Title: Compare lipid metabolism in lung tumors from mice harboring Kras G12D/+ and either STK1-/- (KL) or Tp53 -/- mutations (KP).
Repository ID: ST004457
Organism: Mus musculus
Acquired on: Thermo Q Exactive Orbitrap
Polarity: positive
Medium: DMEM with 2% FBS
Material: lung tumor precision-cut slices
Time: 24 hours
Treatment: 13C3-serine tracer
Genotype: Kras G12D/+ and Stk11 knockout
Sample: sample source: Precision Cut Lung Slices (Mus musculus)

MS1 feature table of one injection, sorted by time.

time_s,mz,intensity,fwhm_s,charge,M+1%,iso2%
695,1571.111,1.1e6,4,-,-,-
696,1434.052,2.2e6,6,1,70,-
696,1426.075,1.7e6,6,1,47,-
697,670.480,2.6e6,6,-,-,-
697,833.578,1.7e6,7,-,-,-
698,812.522,3.8e6,5,1,45,-
698,882.606,2.4e6,5,-,-,-
698,1427.031,1.4e6,4,-,-,-
698,1520.090,1.3e6,6,-,-,-
698,1622.132,1.2e6,4,-,-,-
698,1450.084,6.4e6,5,1,96,-
698,1444.037,4.8e6,4,1,82,49
698,1474.086,3.8e6,4,1,66,-
698,1494.050,2.6e6,6,1,77,-
698,1370.023,1.7e6,2,1,102,45
698,1544.087,1.1e6,11,1,146,-
699,655.566,7.3e6,4,1,43,-
699,714.541,5.6e6,6,1,42,-
699,932.622,4.2e6,5,1,67,20
699,766.594,3.2e6,5,1,48,-
699,1470.091,1.9e6,3,1,75,-
699,1420.035,1.4e6,6,-,-,-
699,1422.084,1.1e6,4,-,-,-
699,536.165,1.0e6,4,-,-,-
699,1483.094,4.0e6,3,1,122,52
699,915.595,3.1e6,5,1,68,-
699,817.569,2.5e6,7,-,-,-
699,1586.114,1.9e6,4,1,73,92
699,671.484,1.2e6,5,-,-,-
699,888.569,9.2e5,3,-,-,-
699,723.568,8.4e5,3,-,-,-
700,814.559,6.8e6,6,1,50,-
700,880.585,6.1e6,4,1,50,-
700,720.496,5.8e6,4,1,47,-
700,895.758,5.4e6,6,-,-,-
700,1496.098,2.5e6,3,1,105,-
700,704.522,1.9e6,6,1,47,-
700,1500.101,1.7e6,4,1,75,-
700,523.471,1.4e6,7,-,-,-
700,672.495,1.4e6,3,-,-,-
700,834.586,1.3e6,6,-,-,-
700,793.569,7.0e6,5,-,-,-
700,736.584,2.9e6,4,1,58,-
700,1470.052,2.8e6,3,1,73,-
700,1563.119,2.7e6,5,-,-,-
700,657.235,1.9e6,4,-,-,-
700,870.755,1.5e6,4,-,-,-
700,1613.136,1.2e6,2,-,-,-
700,1444.178,1.2e6,2,-,-,-
700,701.560,1.0e6,4,-,-,-
700,551.504,9.1e5,3,-,-,-
701,543.547,6.0e6,4,1,48,-
701,818.570,3.0e6,5,1,57,-
701,678.544,2.6e6,3,-,-,-
701,1446.092,2.2e6,4,-,-,-
701,722.512,2.1e6,5,-,-,-
701,1461.138,1.1e6,4,-,-,-
701,1447.051,1.0e6,5,-,-,-
701,864.574,9.8e5,4,-,-,-
701,1460.066,8.9e5,7,-,-,-
701,762.526,8.3e5,5,-,-,-
701,716.558,3.7e6,4,-,-,-
701,1476.098,3.3e6,6,1,81,38
701,1509.110,2.2e6,3,1,124,-
701,1547.105,1.1e6,5,-,-,-
701,1518.130,1.0e6,2,-,-,-
701,1397.041,8.1e5,2,-,-,-
702,518.493,3.4e6,6,1,48,-
702,536.503,3.1e6,5,1,41,-
702,1472.106,2.2e6,5,1,96,-
702,1428.042,1.5e6,4,1,119,-
702,1435.122,5.9e6,5,1,88,-
702,740.522,5.5e6,6,1,46,21
702,1462.139,1.4e6,3,-,-,-
703,1546.100,1.0e6,6,-,-,-
703,1522.108,5.1e6,7,1,122,58
703,1472.065,1.7e6,7,1,77,-
704,1109.818,1.9e6,5,-,-,-
704,752.028,1.3e6,5,-,-,-
705,791.578,1.3e6,7,-,-,-
706,770.510,2.2e6,7,-,-,-
706,698.512,1.5e6,6,-,-,-
706,770.569,5.3e6,7,1,47,-
706,843.584,2.8e6,8,-,-,-
706,1109.317,1.3e6,3,-,-,-
707,794.570,6.4e6,10,1,35,-
707,894.754,7.2e6,4,-,-,-
707,840.574,5.2e6,7,1,62,-
707,822.600,4.6e6,4,1,45,-
707,856.584,3.6e6,10,1,71,-
707,717.562,1.6e6,13,-,-,-
707,846.753,1.2e6,4,-,-,-
708,945.773,1.4e6,4,-,-,-
709,844.588,1.8e6,7,-,-,-
709,1498.120,1.7e6,6,1,78,-
709,813.546,1.1e6,4,-,-,-
709,870.754,4.5e6,5,1,64,-
709,1511.152,2.3e6,3,1,83,54
709,549.488,1.4e6,7,-,-,-
709,714.543,1.3e6,6,-,-,-
710,1562.114,3.5e6,3,1,70,-
710,747.600,2.2e6,4,-,-,-
710,1597.128,1.5e6,3,-,-,-
710,1572.122,1.4e6,21,-,-,-
710,1496.067,4.9e6,4,1,85,-
710,1593.149,2.3e6,3,-,-,-
710,704.559,2.0e6,5,-,-,-
710,1472.068,1.7e6,3,-,-,-
711,1570.083,7.0e6,3,1,100,-
711,804.551,5.4e6,9,-,-,-
711,814.574,2.0e6,3,-,-,-
712,1484.070,1.8e6,3,1,80,-
712,623.503,1.6e6,7,1,40,-
712,1496.107,1.4e6,4,1,102,-
712,692.549,2.1e6,3,-,-,-
714,1472.107,5.9e6,5,1,92,-
714,1504.076,2.3e6,4,1,82,-
715,805.555,2.6e6,7,-,-,-
715,866.626,1.8e6,6,-,-,-
715,1460.069,1.0e6,2,-,-,-
715,772.528,4.9e6,8,-,-,-
715,786.503,1.1e6,3,-,-,-
716,1480.075,2.5e6,5,1,110,-
716,1524.137,2.2e6,4,-,-,-
716,724.518,1.7e6,5,-,-,-
716,1504.036,2.9e6,5,1,122,-
716,1463.032,1.4e6,4,-,-,-
716,817.592,1.3e6,6,-,-,-
717,1475.128,5.3e6,9,-,-,-
717,575.503,4.9e6,5,-,-,-
717,773.530,3.2e6,7,-,-,-
717,1424.105,1.7e6,4,1,87,-
717,778.574,1.3e6,8,-,-,-
717,882.601,4.0e6,4,1,55,-
717,1572.099,3.1e6,6,1,117,-
717,1432.036,2.8e6,3,1,87,49
717,746.512,1.8e6,8,-,-,-
717,763.507,1.1e6,4,-,-,-
717,1550.151,1.1e6,7,1,124,-
718,599.503,5.7e6,6,1,37,-
718,648.496,3.8e6,5,1,43,-
718,1472.067,2.3e6,7,1,125,-
718,894.754,2.3e6,7,-,-,-
718,1448.066,1.9e6,5,1,107,-
718,1432.076,1.5e6,6,-,-,-
718,1506.087,1.5e6,7,1,100,77
718,824.580,1.4e6,8,-,-,-
718,599.485,9.8e5,4,-,-,-
718,754.574,3.5e6,5,1,43,-
718,576.507,2.3e6,6,-,-,-
718,698.511,1.8e6,6,1,39,-
718,1640.163,1.7e6,5,1,92,-
718,710.512,1.6e6,6,1,68,-
718,726.534,1.4e6,4,-,-,-
718,844.588,1.1e6,6,-,-,-
718,1409.076,1.0e6,3,-,-,-
718,1534.166,9.6e5,4,-,-,-
718,1464.044,9.4e5,5,-,-,-
718,1385.113,7.0e5,3,-,-,-
719,821.742,5.4e6,10,-,-,-
719,762.504,1.9e6,4,-,-,-
719,816.590,1.8e6,13,-,-,-
719,838.559,1.1e6,6,-,-,-
719,1489.049,7.4e5,6,-,-,-
720,793.592,5.4e6,8,1,36,-
720,742.573,3.0e6,5,-,-,-
720,800.579,2.8e6,5,1,65,-
720,743.578,2.4e6,4,-,-,-
720,1486.085,2.4e6,3,1,70,-
720,1559.177,1.9e6,4,1,62,-
720,788.543,1.3e6,5,-,-,-
720,1462.083,1.2e6,6,1,112,-
720,714.541,1.1e6,6,-,-,-
720,830.567,4.0e6,6,1,64,-
720,1510.165,2.1e6,7,-,-,-
720,738.505,1.6e6,6,-,-,-
720,1535.176,1.5e6,4,-,-,-
720,1438.122,1.5e6,4,-,-,-
720,1530.051,1.5e6,7,1,107,-
720,1578.152,8.2e5,5,-,-,-
721,790.558,6.6e6,8,-,-,-
721,812.542,2.7e6,6,-,-,-
721,1483.052,2.3e6,9,1,54,-
721,1598.113,1.6e6,4,1,106,77
721,755.540,1.4e6,4,-,-,-
721,650.512,1.3e6,5,-,-,-
721,605.550,1.1e6,7,-,-,-
721,1537.103,9.6e5,3,-,-,-
721,531.463,8.6e5,5,-,-,-
721,712.528,8.2e5,4,-,-,-
721,683.597,6.7e5,5,-,-,-
721,1530.144,6.7e6,6,1,107,51
721,1574.111,5.5e6,5,1,99,50
721,769.594,1.9e6,7,-,-,-
721,788.597,1.7e6,6,-,-,-
721,781.621,1.1e6,5,-,-,-
721,1456.076,8.9e5,4,-,-,-
722,1474.123,5.2e6,10,-,-,-
722,1506.049,2.6e6,9,1,103,100
722,625.519,2.4e6,5,1,60,-
